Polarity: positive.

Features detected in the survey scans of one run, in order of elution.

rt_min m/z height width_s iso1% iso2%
1.94 219.058 1.9e1 3 - -
1.94 111.023 1.1e1 4 - -
1.94 430.174 6.1e0 3 - -
1.94 317.998 5.1e0 5 - -
1.94 205.044 4.4e1 2 - -
1.94 158.964 3.2e1 5 - -
1.94 169.020 3.1e1 3 - -
1.94 200.962 4.1e0 5 - -
1.95 143.965 1.0e1 8 - -
1.95 139.969 6.5e0 6 - -
1.99 270.110 3.3e1 3 - -
1.99 121.069 2.0e1 3 - -
2.00 219.142 2.8e1 3 - -
2.00 247.139 2.1e1 2 - -
2.00 116.079 7.1e0 3 - -
2.00 156.014 6.1e0 4 - -
2.02 113.968 4.4e1 10 - -
2.02 155.004 2.3e1 2 - -
2.02 115.973 9.1e0 5 - -
2.02 158.004 5.1e0 6 - -
2.03 194.134 7.1e0 5 - -
2.05 128.037 4.1e0 5 - -
2.05 258.158 1.7e1 3 - -
2.05 127.045 7.1e0 2 - -
2.06 186.082 1.2e1 2 - -
2.06 130.052 7.6e0 5 - -
2.07 145.936 9.1e0 4 - -
2.07 117.939 5.1e0 4 - -
2.08 100.515 6.8e0 6 - -
2.08 149.969 5.1e0 5 - -
2.09 155.011 2.7e1 5 - -
2.10 130.973 2.7e1 25 - -
2.10 186.968 1.9e1 5 - -
2.11 307.087 1.4e1 5 - -
2.12 171.032 8.1e0 3 - -
2.14 155.004 2.3e1 4 - -
2.14 143.968 1.2e1 5 - -
2.16 100.511 4.1e0 4 - -
2.16 129.040 5.3e0 6 - -
2.17 203.145 1.2e1 4 - -
